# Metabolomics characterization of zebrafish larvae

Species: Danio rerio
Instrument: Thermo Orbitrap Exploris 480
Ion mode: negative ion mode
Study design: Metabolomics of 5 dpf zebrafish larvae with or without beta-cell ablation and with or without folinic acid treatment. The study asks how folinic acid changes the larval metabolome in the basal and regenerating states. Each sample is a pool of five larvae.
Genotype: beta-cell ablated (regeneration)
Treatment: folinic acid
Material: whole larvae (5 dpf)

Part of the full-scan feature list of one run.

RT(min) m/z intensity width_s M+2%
2.64 338.164 9.7e4 5 -
2.64 561.156 5.9e4 4 -
2.65 89.024 4.5e5 5 -
2.65 747.519 4.5e5 12 17
2.65 313.079 3.6e5 11 -
2.65 385.065 2.9e5 4 -
2.65 809.515 2.0e5 11 -
2.65 178.815 1.8e5 12 -
2.65 871.532 1.7e5 12 -
2.65 350.164 1.5e5 5 -
2.65 176.817 1.3e5 4 -
2.65 297.280 1.3e5 17 -
2.65 238.978 1.0e5 5 -
2.65 267.748 1.0e5 3 -
2.65 359.171 8.8e4 13 -
2.65 581.140 7.1e4 7 -
2.65 398.291 7.0e4 10 -
2.65 846.527 7.0e4 9 -
2.65 289.003 6.8e4 3 -
2.65 815.674 6.4e4 17 -
2.65 367.178 6.4e4 9 -
2.65 269.746 5.9e4 5 -
2.65 362.164 5.8e4 5 -
2.66 859.532 5.7e5 9 -
2.66 787.652 4.6e5 14 -
2.66 170.057 3.9e5 5 -
2.66 98.172 3.6e5 6 -
2.66 786.649 3.4e5 12 -
2.66 375.112 2.8e5 4 -
2.66 126.031 2.6e5 7 -
2.66 200.002 2.6e5 5 -
2.66 454.329 2.6e5 4 -
2.66 785.645 2.0e5 10 -
2.66 895.534 1.8e5 8 -
2.66 252.091 1.7e5 5 -
2.66 229.108 1.7e5 6 -
2.66 92.726 1.7e5 5 -
2.66 98.283 1.6e5 3 -
2.66 231.992 1.3e5 3 -
2.66 287.198 1.3e5 4 -
2.66 313.696 1.2e5 7 -
2.66 145.087 1.2e5 14 -
2.66 245.139 1.1e5 5 -
2.66 225.113 9.9e4 12 -
2.66 290.198 9.1e4 3 -
2.66 535.197 8.8e4 5 -
2.66 260.780 8.3e4 10 -
2.66 226.007 7.6e4 7 -
2.66 194.906 7.6e4 9 -
2.66 758.498 7.3e4 10 -
2.66 180.813 7.0e4 4 -
2.66 310.133 6.9e4 3 -
2.66 784.642 6.8e4 15 -
2.66 274.104 6.5e4 5 -
2.66 427.176 6.3e4 5 -
2.66 217.059 6.0e4 5 -
2.66 759.630 5.6e4 8 -
2.66 784.512 5.1e4 9 -
2.67 270.928 5.8e5 5 -
2.67 315.181 2.9e5 5 -
2.67 225.017 1.5e5 6 -
2.67 251.981 1.5e5 4 -
2.67 290.143 1.1e5 5 -
2.67 206.034 1.1e5 5 -
2.67 431.229 9.7e4 6 -
2.67 427.097 7.2e4 4 -
2.67 429.095 6.9e4 3 -
2.67 358.133 6.7e4 4 -
2.67 202.066 6.6e4 7 -
2.67 315.694 5.9e4 7 -
2.67 311.187 5.7e4 5 -
2.68 268.930 6.1e5 5 -
2.68 224.763 3.9e5 6 -
2.68 222.017 3.5e5 5 -
2.68 220.767 2.2e5 7 -
2.68 391.285 2.0e5 5 -
2.68 196.998 1.7e5 4 -
2.68 93.021 1.6e5 42 -
2.68 333.192 1.6e5 6 -
2.68 325.083 1.6e5 5 -
2.68 393.007 1.5e5 4 -
2.68 179.844 1.5e5 6 -
2.68 114.936 1.4e5 14 -
2.68 348.148 1.4e5 4 -
2.68 249.983 1.3e5 3 -
2.68 258.782 1.2e5 10 -
2.68 303.681 1.1e5 4 -
2.68 187.061 1.1e5 6 -
2.68 311.697 9.8e4 9 -
2.68 384.185 8.8e4 4 -
2.68 258.938 6.9e4 4 -
2.68 336.128 5.2e4 5 -
2.68 289.024 5.1e4 4 -
2.69 167.852 5.2e5 9 -
2.69 159.103 2.3e5 5 -
2.69 301.683 1.0e5 3 -
2.69 239.033 7.4e4 4 -
2.69 409.117 6.6e4 4 -
2.69 411.114 5.2e4 3 -
2.70 222.765 4.8e5 7 -
2.70 401.161 3.4e5 4 -
2.70 167.029 2.7e5 5 -
2.70 171.848 2.3e5 9 -
2.70 278.107 1.5e5 9 -
2.70 226.761 8.4e4 7 -
2.70 297.585 8.1e4 3 -
2.70 176.850 8.0e4 4 -
2.70 227.005 7.6e4 5 -
2.70 384.102 6.5e4 3 -
2.70 239.073 6.1e4 3 -
2.70 343.122 5.8e4 5 -
2.70 342.059 5.3e4 3 -
2.71 157.087 4.3e5 5 -
2.71 216.981 3.8e5 4 -
2.71 173.118 3.6e5 5 -
2.71 336.149 3.1e5 4 -
2.71 507.202 2.8e5 5 -
2.71 187.134 1.9e5 5 -
2.71 519.260 1.8e5 5 -
2.71 226.021 1.7e5 5 -
2.71 292.094 1.5e5 3 -
2.71 300.939 1.3e5 6 -
2.71 201.041 1.3e5 7 -
2.71 299.187 8.8e4 9 -
2.71 298.959 8.8e4 10 -
2.71 296.962 8.4e4 9 -
2.71 283.244 6.0e4 10 -
2.71 309.101 5.2e4 3 -
2.71 272.060 5.1e4 4 -
2.72 397.114 3.4e5 5 -
2.72 123.045 3.1e5 4 -
2.72 266.933 2.8e5 5 -
2.72 165.056 1.9e5 9 -
2.72 301.166 1.5e5 5 -
2.72 322.133 1.1e5 5 -
2.72 213.026 1.1e5 5 -
2.72 210.026 7.3e4 5 -
2.72 238.018 6.3e4 5 -
2.72 433.244 6.0e4 6 -
2.74 313.050 2.8e5 5 -
2.74 264.935 2.5e5 6 -
2.74 392.084 2.4e5 4 -
2.74 183.502 2.3e5 3 -
2.74 334.133 1.7e5 5 -
2.74 310.097 1.6e5 4 -
2.74 298.941 1.3e5 6 -
2.74 243.124 1.2e5 5 -
2.74 92.838 1.1e5 7 -
2.74 196.536 9.4e4 3 -
2.74 214.029 8.7e4 3 -
2.74 174.086 7.9e4 7 -
2.74 173.046 7.0e4 5 -
2.74 328.213 6.4e4 3 -
2.74 368.012 6.3e4 4 -
2.74 382.169 5.6e4 3 -
2.74 163.040 5.5e4 4 -
2.74 173.082 5.2e4 12 -
2.75 326.270 5.8e5 18 -
2.75 229.145 5.6e5 5 -
2.75 184.001 4.8e5 7 -
2.75 519.203 2.8e5 5 -
2.75 92.727 2.2e5 5 -
2.75 117.092 2.2e5 4 -
2.75 189.077 2.0e5 4 -
2.75 247.003 1.9e5 3 -
2.75 387.145 1.6e5 5 -
2.75 773.534 1.4e5 13 -
2.75 187.098 1.3e5 11 -
2.75 897.548 1.0e5 12 -
2.75 255.124 1.0e5 8 -
2.75 211.134 9.9e4 4 -
2.75 347.207 8.9e4 4 -
2.75 138.050 8.3e4 9 -
2.75 286.969 8.0e4 6 -
2.75 340.143 7.9e4 3 -
2.75 872.536 7.2e4 14 -
2.75 270.117 7.2e4 9 -
2.75 329.233 6.8e4 5 -
2.75 331.140 6.6e4 11 -
2.75 200.031 6.4e4 3 -
2.75 256.784 6.4e4 11 -
2.75 475.291 6.2e4 4 -
2.75 332.117 5.6e4 7 -
2.76 116.929 5.7e5 3 -
2.76 199.098 5.5e5 4 -
2.76 275.150 3.6e5 3 -
2.76 142.981 3.6e5 5 -
2.76 265.110 2.7e5 5 -
2.76 186.067 2.7e5 4 -
2.76 311.071 2.5e5 4 -
2.76 329.270 1.3e5 18 -
2.76 188.002 1.2e5 4 -
2.76 172.528 9.5e4 3 -
2.76 197.082 9.1e4 5 -
2.76 215.092 8.8e4 12 -
2.76 273.134 7.8e4 12 -
2.76 269.049 7.5e4 3 -
2.76 285.171 7.4e4 7 -
2.76 531.227 7.0e4 4 -
2.76 405.250 6.5e4 7 -
2.76 155.108 6.2e4 3 -
2.76 329.106 5.9e4 4 -
2.76 165.979 5.7e4 3 -
2.76 216.124 5.5e4 3 -
2.76 148.040 5.4e4 16 -
2.77 183.103 3.0e5 4 -
2.77 537.213 1.6e5 6 -
2.77 192.034 1.3e5 4 -
2.77 127.004 8.0e4 5 -
2.77 310.133 7.2e4 4 -
2.77 156.041 5.2e4 5 -
2.78 85.004 5.9e5 11 -
2.78 193.051 5.0e5 4 -
2.78 165.019 4.2e5 14 -
2.78 224.060 1.7e5 4 -
2.78 153.086 1.3e5 9 -
2.78 316.991 9.4e4 4 -
2.78 103.015 8.8e4 47 -
2.78 379.252 8.4e4 10 -
2.78 391.198 8.3e4 8 -
2.78 303.138 5.6e4 3 -
2.78 212.835 5.6e4 7 -
2.78 132.929 5.5e4 16 -
2.79 204.067 5.4e5 4 -
2.79 88.004 4.1e5 31 -
2.79 399.145 3.4e5 4 -
2.79 104.025 3.4e5 83 -
2.79 309.280 3.4e5 17 -
2.79 294.062 2.4e5 4 -
2.79 475.066 2.1e5 3 -
2.79 265.978 2.0e5 5 -
2.79 300.156 1.5e5 5 -
2.79 250.075 1.5e5 5 -
2.79 364.122 1.4e5 4 -
2.79 550.278 1.3e5 3 -
2.79 170.082 1.2e5 4 -
2.79 287.150 1.1e5 7 -
2.79 545.279 8.6e4 5 -
2.79 477.250 8.4e4 3 -
2.79 214.833 8.0e4 7 -
2.79 384.980 7.8e4 3 -
2.79 473.275 7.7e4 5 -
2.79 419.229 7.6e4 4 -
2.79 477.590 6.9e4 4 -
2.79 276.128 6.5e4 3 -
2.79 389.218 6.2e4 9 -
2.79 230.997 6.2e4 4 -
2.79 339.145 6.0e4 4 -
2.79 178.027 5.9e4 3 -
2.80 222.029 2.6e5 4 -
2.80 267.976 1.8e5 5 -
2.80 241.073 1.4e5 5 -
2.80 168.042 1.3e5 3 -
2.80 248.060 1.2e5 7 -
2.80 241.108 1.1e5 9 -
2.80 257.102 9.7e4 5 -
2.80 143.071 8.9e4 8 -
2.80 472.115 8.8e4 3 -
2.80 200.057 6.2e4 4 -
2.80 245.096 5.9e4 3 -
2.80 155.071 5.7e4 7 -
2.82 116.929 5.5e5 3 -
2.82 79.030 4.8e5 16 -
2.82 251.059 4.1e5 7 -
2.82 264.091 3.9e5 5 -
2.82 265.075 3.3e5 7 -
2.82 246.073 2.4e5 4 -
2.82 406.154 1.4e5 3 -
2.82 114.936 1.4e5 7 -
2.82 233.030 1.3e5 7 -
2.82 224.026 1.3e5 3 -
2.82 297.057 1.2e5 3 -
2.82 236.093 1.1e5 3 -
2.82 259.099 1.1e5 3 -
2.82 112.015 1.1e5 7 -
2.82 257.139 1.0e5 5 -
2.82 189.529 8.9e4 3 -
2.82 378.168 8.8e4 3 -
2.82 220.055 7.5e4 5 -
2.82 577.151 6.7e4 3 -
2.82 390.138 6.4e4 3 -
2.82 105.038 6.2e4 5 -
2.82 146.908 5.7e4 8 -
2.82 318.065 5.1e4 3 -
2.83 214.145 5.3e5 3 -
2.83 315.175 4.4e5 7 -
2.83 238.076 4.3e5 4 -
2.83 255.078 4.1e5 4 -
2.83 217.108 3.2e5 5 -
2.83 280.119 2.2e5 3 -
2.83 297.088 2.1e5 4 -
2.83 444.123 2.0e5 3 -
2.83 343.149 2.0e5 4 -
2.83 319.140 2.0e5 6 -
2.83 378.069 1.8e5 4 -
2.83 286.204 1.7e5 3 -
2.83 447.260 1.4e5 5 -
2.83 413.182 1.3e5 4 -
2.83 125.900 1.2e5 7 -
2.83 225.077 1.1e5 6 -
2.83 237.088 1.1e5 6 -
2.83 128.018 9.6e4 3 -
2.83 116.934 8.9e4 18 -
2.83 201.113 8.7e4 14 -
2.83 207.103 8.6e4 3 -
2.83 359.114 8.4e4 3 -
2.83 312.629 7.7e4 5 -
2.83 591.353 7.7e4 4 -
2.83 127.040 6.7e4 7 -
2.83 291.145 6.5e4 5 -
2.83 240.088 5.8e4 3 -
2.84 193.035 4.0e5 5 -
2.84 123.902 2.5e5 8 -
2.84 228.084 2.3e5 5 -
2.84 322.123 1.9e5 3 -
2.84 286.003 1.9e5 4 -
2.84 296.096 1.7e5 4 -
2.84 271.039 1.6e5 3 -
2.84 578.134 1.2e5 3 -
2.84 405.213 8.3e4 5 -
2.84 191.020 8.2e4 5 -
2.84 215.129 6.9e4 7 -
2.84 457.175 6.2e4 3 -
2.84 132.868 5.0e4 4 -
2.85 97.030 4.8e5 4 -
2.85 267.056 3.5e5 3 -
2.85 113.024 3.4e5 33 -
2.85 282.081 2.5e5 3 -
2.85 589.338 2.1e5 4 -
2.85 157.051 2.1e5 4 -
2.85 358.670 1.9e5 4 -
2.85 342.141 1.9e5 4 -
2.85 252.092 1.2e5 5 -
2.85 245.103 1.2e5 4 -
2.85 810.527 9.3e4 17 -
2.85 98.396 6.6e4 15 -
2.86 206.082 4.0e5 3 -
2.86 529.786 3.9e5 4 -
2.86 760.513 3.5e5 16 -
2.86 837.545 3.4e5 26 -
2.86 257.049 2.2e5 14 -
2.86 192.067 1.9e5 5 -
2.86 529.284 1.9e5 4 -
2.86 103.004 1.7e5 9 -
2.86 75.009 1.7e5 8 -
2.86 786.529 1.4e5 21 -
2.86 220.065 1.2e5 3 -
2.86 528.783 1.0e5 3 -
2.86 417.213 9.5e4 5 -
2.86 329.081 8.6e4 3 -
2.86 535.198 8.1e4 7 -
2.86 313.120 7.4e4 3 -
2.86 245.007 7.2e4 3 -
2.86 297.652 6.7e4 5 -
2.86 189.113 6.4e4 4 -
2.87 85.030 6.1e5 6 -
2.87 599.320 5.6e5 3 -
2.87 284.944 4.7e5 5 -
2.87 493.245 4.7e5 3 -
2.87 282.946 4.7e5 4 -
2.87 276.074 4.7e5 3 -
2.87 514.284 4.3e5 3 -
2.87 308.117 4.0e5 3 -
2.87 632.347 2.9e5 3 -
2.87 389.055 2.8e5 34 -
2.87 595.289 2.8e5 3 -
2.87 301.159 2.7e5 3 -
2.87 211.098 2.7e5 5 -
2.87 563.347 2.5e5 4 -
2.87 163.025 2.5e5 3 -
2.87 301.636 2.5e5 3 -
2.87 266.015 2.2e5 36 -
2.87 204.104 1.9e5 6 -
2.87 261.134 1.8e5 5 -
2.87 202.108 1.8e5 3 -
2.87 171.066 1.7e5 7 -
2.87 319.177 1.6e5 3 -
2.87 208.065 1.6e5 7 -
2.87 327.233 1.6e5 3 -
2.87 375.142 1.6e5 3 -
2.87 403.197 1.5e5 3 -
2.87 228.034 1.5e5 4 -
2.87 554.287 1.4e5 3 -
2.87 848.544 1.3e5 17 -
2.87 274.112 1.3e5 3 -
2.87 290.644 1.3e5 4 -
2.87 526.257 1.1e5 3 -
2.87 602.302 1.1e5 5 -
2.87 566.346 1.1e5 5 -
2.87 476.278 1.0e5 3 -
2.87 452.278 1.0e5 4 -
2.87 299.621 1.0e5 4 -
2.87 433.244 9.8e4 4 -
2.87 310.133 9.7e4 5 -
2.87 403.140 9.6e4 4 -
2.87 485.239 9.6e4 3 -
2.87 180.034 9.5e4 3 -
2.87 543.245 8.8e4 3 -
2.87 518.160 8.7e4 3 -
2.87 595.385 8.6e4 4 -
